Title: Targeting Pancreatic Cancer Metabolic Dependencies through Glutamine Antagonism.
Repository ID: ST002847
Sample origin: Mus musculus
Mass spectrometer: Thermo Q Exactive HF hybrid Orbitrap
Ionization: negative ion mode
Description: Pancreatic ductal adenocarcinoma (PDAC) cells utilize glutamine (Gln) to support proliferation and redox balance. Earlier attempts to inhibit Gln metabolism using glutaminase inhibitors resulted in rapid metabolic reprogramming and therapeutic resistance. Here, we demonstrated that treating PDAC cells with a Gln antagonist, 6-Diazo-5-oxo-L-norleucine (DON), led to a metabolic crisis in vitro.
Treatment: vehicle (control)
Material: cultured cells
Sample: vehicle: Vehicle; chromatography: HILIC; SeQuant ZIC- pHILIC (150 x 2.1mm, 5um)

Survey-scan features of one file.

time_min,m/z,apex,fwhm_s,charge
9.54,265.043,3.8e4,12,-
9.54,275.071,3.8e4,11,-
9.54,235.953,2.7e4,67,-
9.56,391.153,1.8e5,16,1
9.56,189.090,1.8e5,13,-
9.56,403.175,1.1e5,13,-
9.56,196.866,9.5e4,150,-
9.56,228.098,7.4e4,13,-
9.56,131.045,5.2e4,12,-
9.58,111.019,4.0e4,5,-
9.58,91.005,3.5e4,18,-
9.58,76.957,3.0e4,27,-
9.60,190.046,8.1e4,12,-
9.60,131.045,6.2e4,21,-
9.60,161.056,5.9e4,15,-
9.60,202.082,3.7e4,20,-
9.60,163.039,3.2e4,15,-
9.63,190.072,1.8e5,12,-
9.63,139.006,1.6e5,13,-
9.63,246.109,1.4e5,17,1
9.63,422.177,1.1e5,20,-
9.63,190.141,7.4e4,8,-
9.63,128.036,5.9e4,14,-
9.63,411.182,5.0e4,13,-
9.63,121.934,3.2e4,6,-
9.65,252.067,3.9e4,21,-
9.65,160.060,3.2e4,9,-
9.65,121.889,3.0e4,22,-
9.67,401.155,5.0e4,13,1
9.67,89.041,4.5e4,10,-
9.67,111.008,3.5e4,13,-
9.67,121.933,2.9e4,18,-
9.67,78.012,2.6e4,15,-
9.69,78.012,3.0e4,18,-
9.69,78.034,2.6e4,11,-
9.71,121.913,2.8e4,11,-
9.73,256.058,3.5e4,17,-
9.73,78.035,2.7e4,16,-
9.75,241.093,1.0e5,19,-
9.75,166.093,6.9e4,13,-
9.75,349.099,4.6e4,14,-
9.77,127.983,8.7e4,10,-
9.79,140.071,6.5e4,10,-
9.79,290.087,5.4e4,18,-
9.82,111.019,1.8e5,15,-
9.82,94.962,1.1e5,10,-
9.82,127.983,9.9e4,25,-
9.82,121.911,3.4e4,14,-
9.82,78.012,2.7e4,15,-
9.82,172.997,2.6e4,11,-
9.84,166.091,6.9e4,13,-
9.84,89.042,6.3e4,19,-
9.86,287.051,1.6e5,17,1
9.86,139.006,1.2e5,9,-
9.86,77.968,4.4e4,89,-
9.88,94.996,1.2e5,15,-
9.88,135.057,8.6e4,11,-
9.88,202.071,6.6e4,11,-
9.88,194.939,4.7e4,44,-
9.88,121.934,2.8e4,20,-
9.88,78.034,2.8e4,18,-
9.90,239.003,7.4e4,13,-
9.90,206.046,7.2e4,38,-
9.90,171.077,5.9e4,10,-
9.90,75.008,5.5e4,20,-
9.90,172.915,3.4e4,19,-
9.90,155.946,3.4e4,33,-
9.90,162.959,3.2e4,32,-
9.92,172.998,4.0e4,19,-
9.92,121.889,2.8e4,8,-
9.92,157.123,2.7e4,68,-
9.92,242.114,2.6e4,17,-
9.94,168.049,6.1e4,32,-
9.94,91.036,3.6e4,25,-
9.96,135.057,9.3e4,11,-
9.96,78.958,3.5e4,42,-
9.99,135.001,6.2e4,13,-
9.99,171.077,2.7e4,6,-
10.01,121.913,3.9e4,5,-
10.01,121.934,2.7e4,12,-
10.01,78.012,2.6e4,14,-
10.03,245.113,1.3e5,24,-
10.03,121.911,3.9e4,17,-
10.03,207.829,3.4e4,60,-
10.05,94.996,1.2e5,18,-
10.05,166.092,6.8e4,14,-
10.05,76.981,3.1e4,5,-
10.05,167.020,2.9e4,11,-
10.07,267.024,3.7e4,10,-
10.07,172.999,3.5e4,13,-
10.07,121.889,2.9e4,10,-
10.07,78.035,2.8e4,13,-
10.11,338.003,1.0e5,12,-
10.11,244.974,8.3e4,14,-
10.11,245.110,3.1e4,4,-
10.13,96.976,1.2e5,128,-
10.13,166.015,6.5e4,30,-
10.13,194.939,3.8e4,13,-
10.13,91.005,3.6e4,53,-
10.16,346.055,1.5e5,14,1
10.16,94.963,1.2e5,31,-
10.16,129.012,6.9e4,38,1
10.16,128.036,6.0e4,10,-
10.16,268.104,4.2e4,17,-
10.16,91.038,2.8e4,14,-
10.16,191.055,2.7e4,12,-
10.18,205.832,9.7e4,59,-
10.18,203.834,7.9e4,62,-
10.18,201.087,6.8e4,13,-
10.18,445.130,3.2e4,13,-
10.18,78.036,2.8e4,9,-
10.18,201.076,2.7e4,19,-
10.20,173.957,1.1e5,38,1
10.20,174.954,6.5e4,43,-
10.20,320.091,4.8e4,14,1
10.20,78.013,2.9e4,16,-
10.20,116.927,2.6e4,32,-
10.22,127.983,1.0e5,26,-
10.22,111.007,3.5e4,72,-
10.22,78.036,2.9e4,13,-
10.22,78.966,2.9e4,89,-
10.24,195.999,5.7e4,110,-
10.24,121.912,3.9e4,16,-
10.24,276.978,3.1e4,9,-
10.24,121.935,3.1e4,8,-
10.24,273.120,2.7e4,19,-
10.26,166.974,1.5e5,9,-
10.26,78.958,1.4e5,14,-
10.26,199.000,1.1e5,13,-
10.26,94.996,1.0e5,24,-
10.26,408.161,7.0e4,29,-
10.26,162.959,4.3e4,40,-
10.28,212.834,7.7e4,14,-
10.28,214.832,7.5e4,13,-
10.28,216.830,3.0e4,11,-
10.31,121.028,9.7e4,106,-
10.31,223.797,8.0e4,11,-
10.31,181.117,5.0e4,5,-
10.31,121.934,3.1e4,13,-
10.33,96.976,9.6e4,12,-
10.33,221.799,6.2e4,9,-
10.33,121.890,3.4e4,9,-
10.33,244.066,3.4e4,11,-
10.33,110.974,3.1e4,14,-
10.33,163.060,2.9e4,16,-
10.33,78.023,2.6e4,8,-
10.35,129.018,9.1e4,20,-
10.35,89.041,6.7e4,31,-
10.35,166.975,3.8e4,15,-
10.35,225.795,3.5e4,12,-
10.35,223.027,3.0e4,16,-
10.37,127.896,1.1e5,12,-
10.37,85.028,6.2e4,23,-
10.37,243.045,5.1e4,9,-
10.37,78.035,3.6e4,10,-
10.37,78.024,2.7e4,12,-
10.40,216.989,1.2e5,7,-
10.40,241.026,2.6e4,7,-
10.40,255.821,2.6e4,6,-
10.42,239.029,7.0e4,9,-
10.42,305.044,6.7e4,37,-
10.42,71.013,4.6e4,16,-
10.42,348.086,4.5e4,10,-
10.42,168.049,3.9e4,7,-
10.42,91.036,3.6e4,26,-
10.42,78.013,3.4e4,11,-
10.42,355.104,2.6e4,10,-
10.44,126.904,1.4e5,19,-
10.44,134.892,6.5e4,7,-
10.44,121.912,5.5e4,7,-
10.44,94.963,5.2e4,16,-
10.44,121.890,4.7e4,11,-
10.44,224.012,4.2e4,7,-
10.44,399.131,3.2e4,8,-
10.44,121.933,2.7e4,14,-
10.47,195.810,1.1e5,10,-
10.47,197.807,9.6e4,11,-
10.47,87.007,8.0e4,8,-
10.47,121.913,7.5e4,7,-
10.47,115.002,7.5e4,11,-
10.47,171.830,6.8e4,11,-
10.47,78.035,5.2e4,8,-
10.47,121.935,5.1e4,11,-
10.47,199.804,4.9e4,6,-
10.47,138.859,3.9e4,47,-
10.47,215.055,3.3e4,48,-
10.47,168.835,3.1e4,10,-
10.47,329.123,3.0e4,47,-
10.49,167.836,1.6e5,11,-
10.49,160.841,1.2e5,17,-
10.49,162.838,1.1e5,18,-
10.49,326.064,1.1e5,8,-
10.49,134.836,6.0e4,20,-
10.49,132.839,5.8e4,21,-
10.49,260.997,5.4e4,7,-
10.49,262.995,5.1e4,7,-
10.49,181.116,4.7e4,11,-
10.49,170.832,3.8e4,11,-
10.49,286.044,3.8e4,11,-
10.49,192.033,2.6e4,11,-
10.51,78.013,6.0e4,9,-
10.51,321.048,4.8e4,17,-
10.51,219.105,4.7e4,7,-
10.51,152.871,3.7e4,13,-
10.51,229.071,2.8e4,14,-
10.51,78.048,2.6e4,42,-
10.54,267.034,1.3e5,10,-
10.54,207.067,1.2e5,9,-
10.54,119.034,9.8e4,14,-
10.54,121.914,7.9e4,6,-
10.54,362.026,6.5e4,10,-
10.54,202.082,6.2e4,16,-
10.54,121.891,6.2e4,10,-
10.54,121.936,5.9e4,4,-
10.54,78.036,5.9e4,10,-
10.54,78.025,5.4e4,10,-
10.54,249.024,4.6e4,7,-
10.54,168.049,4.1e4,10,-
10.54,358.125,4.0e4,10,-
10.54,157.050,3.7e4,30,-
10.54,206.071,3.3e4,9,-
10.54,363.970,3.1e4,17,-
10.54,266.038,3.1e4,11,-
10.54,196.000,3.0e4,17,-
10.54,110.975,2.9e4,12,-
10.54,208.040,2.8e4,11,-
10.54,204.033,2.6e4,10,-
10.54,152.882,2.6e4,14,-
10.56,131.045,1.4e5,9,-
10.56,331.071,1.3e5,9,-
10.56,308.195,1.2e5,7,-
10.56,232.093,1.2e5,14,-
10.56,211.930,1.1e5,13,-
10.56,188.067,7.2e4,11,-
10.56,132.894,5.3e4,17,-
10.56,212.928,5.1e4,13,-
10.56,371.008,4.8e4,9,-
10.56,313.039,4.4e4,11,-
10.56,304.015,4.4e4,17,-
10.56,487.651,4.3e4,16,-
10.56,101.023,4.0e4,28,-
10.56,268.800,3.7e4,14,-
10.56,231.098,3.1e4,13,-
10.56,78.036,2.9e4,31,-
10.56,78.048,2.8e4,15,-
10.59,174.946,1.6e5,13,-
10.59,259.104,1.6e5,10,-
10.59,175.072,1.4e5,11,-
10.59,412.071,1.2e5,9,-
10.59,245.114,1.1e5,11,-
10.59,406.901,9.8e4,11,1
10.59,378.096,9.2e4,10,1
10.59,146.045,8.1e4,11,-
10.59,136.876,7.4e4,9,-
10.59,418.110,7.3e4,26,-
10.59,220.082,5.9e4,14,-
10.59,289.908,5.3e4,22,-
10.59,78.015,5.0e4,11,-
10.59,176.056,4.4e4,14,-
10.59,121.896,4.1e4,13,-
10.59,421.929,3.8e4,10,-
10.59,361.974,3.1e4,14,-
10.59,270.797,2.7e4,11,-
10.59,288.119,2.6e4,13,-
10.61,169.097,1.7e5,22,-
10.61,287.911,1.3e5,23,-
10.61,277.050,9.1e4,29,1
10.61,260.917,7.6e4,14,-
10.61,121.915,7.1e4,13,-
10.61,335.901,6.9e4,13,-
10.61,170.045,6.8e4,13,-
10.61,138.874,6.4e4,11,-
10.61,132.945,6.1e4,20,-
10.61,315.904,5.9e4,13,-
10.61,277.930,5.1e4,14,-
10.61,228.098,4.7e4,10,-
10.61,121.893,4.7e4,6,-
10.61,78.026,4.2e4,13,-
10.61,380.904,4.0e4,10,-
10.61,440.870,3.9e4,9,-
10.61,128.891,3.7e4,10,-
10.61,164.835,3.3e4,18,-
10.61,290.006,2.6e4,12,-
10.63,329.922,1.4e5,13,-
10.63,259.920,1.3e5,14,1
10.63,308.199,7.8e4,10,-
10.63,96.986,7.7e4,11,-
10.63,275.935,7.4e4,13,-
10.63,121.937,5.8e4,11,-
10.63,396.864,5.6e4,13,-
10.63,134.836,4.7e4,8,-
10.63,130.888,3.6e4,13,-
10.63,132.895,3.3e4,16,-
10.63,316.901,3.0e4,13,-
10.63,232.990,2.7e4,10,-
10.66,96.952,9.2e4,9,-
10.66,346.890,7.7e4,13,-
10.66,78.014,5.3e4,13,-
10.66,121.892,5.3e4,7,-
10.66,208.990,4.7e4,13,-
10.66,94.941,4.1e4,11,-
10.68,197.957,1.6e5,13,-
10.68,234.930,8.8e4,16,-
10.68,370.867,7.0e4,14,1
10.68,199.953,5.1e4,17,-
10.68,87.971,3.9e4,11,-
10.68,278.928,2.9e4,13,-
10.68,286.879,2.6e4,8,-
10.68,89.968,2.6e4,10,-
10.70,310.901,1.3e5,17,-
10.70,234.921,1.1e5,22,-
10.70,252.941,1.1e5,14,-
10.70,165.978,7.6e4,15,-
10.70,192.070,5.3e4,7,-
10.70,136.890,5.3e4,38,-
10.70,239.076,4.2e4,28,-
10.70,248.070,3.7e4,22,-
10.70,195.975,3.3e4,13,-
10.70,108.901,3.0e4,10,-
10.70,236.927,2.9e4,17,-
10.70,224.039,2.6e4,10,-
10.70,142.971,2.6e4,13,-
10.73,233.923,1.8e5,22,-
10.73,112.984,1.7e5,20,-
10.73,96.951,1.2e5,13,-
10.73,72.942,6.8e4,13,-
10.73,94.907,4.6e4,17,-
10.73,78.014,4.5e4,13,-
10.73,232.859,3.5e4,17,-
10.73,293.890,3.1e4,14,-
10.73,200.950,3.0e4,14,-
10.73,251.944,3.0e4,13,-
10.75,364.888,1.4e5,17,1
10.75,283.029,5.7e4,18,-
10.75,270.897,4.0e4,22,-
10.75,254.938,3.6e4,16,-
10.77,70.945,6.7e4,13,-
10.77,346.877,3.7e4,14,-
10.77,68.995,3.6e4,23,-
10.77,140.974,2.9e4,14,-
10.77,294.887,2.7e4,14,-
10.79,154.946,1.6e5,20,-
10.79,242.147,1.5e5,9,-
10.79,211.000,1.4e5,10,-
10.79,96.986,1.3e5,11,-
10.79,292.161,8.7e4,9,-
10.79,92.943,5.2e4,13,-
10.79,98.983,3.9e4,14,-
10.79,290.905,3.9e4,20,-
10.79,94.940,3.7e4,11,-
10.79,246.126,3.3e4,18,-
10.79,426.173,3.2e4,13,-
10.79,274.176,3.0e4,14,-
10.79,121.921,2.9e4,24,-
10.82,215.089,1.2e5,7,-
10.82,268.900,9.9e4,19,-
10.82,78.015,9.1e4,7,-
10.82,78.038,8.7e4,17,-
10.82,319.005,8.4e4,12,-
10.82,208.988,8.2e4,8,-
10.82,163.109,7.7e4,9,-
10.82,298.027,6.4e4,12,-
10.82,78.027,5.9e4,9,-
10.82,154.095,5.4e4,8,-
10.82,361.006,4.9e4,12,-
10.82,377.001,4.8e4,10,-
10.82,78.049,4.1e4,14,-
10.82,217.087,4.0e4,6,-
10.82,171.045,3.7e4,10,-
10.82,403.194,3.4e4,9,-
10.82,159.065,2.8e4,21,-
10.82,142.050,2.7e4,15,-
10.84,118.026,1.4e5,5,-
10.84,163.034,1.3e5,7,-
10.84,211.083,1.1e5,12,-
10.84,121.894,9.6e4,14,-
10.84,121.939,9.6e4,12,-
10.84,221.046,8.8e4,9,-
10.84,78.027,6.9e4,7,-
10.84,487.661,5.9e4,11,-
10.84,121.918,5.8e4,9,-
10.84,350.029,5.6e4,14,-
10.84,417.180,5.3e4,16,-
10.84,131.034,5.1e4,18,-
10.84,607.132,4.3e4,11,-
10.84,609.129,4.0e4,9,-
10.84,168.042,3.9e4,8,-
10.84,121.896,3.5e4,9,-
10.84,293.978,3.1e4,9,-
10.84,217.082,3.1e4,15,-
10.84,166.038,3.1e4,6,-
10.84,78.004,2.8e4,7,-
10.84,121.872,2.8e4,6,-
10.84,171.066,2.7e4,11,-
10.84,173.957,2.6e4,17,-
10.87,242.148,1.2e5,6,-
10.87,121.916,1.1e5,14,-
10.87,102.018,1.1e5,18,-
10.87,75.008,9.7e4,17,-
10.87,96.986,9.7e4,8,-
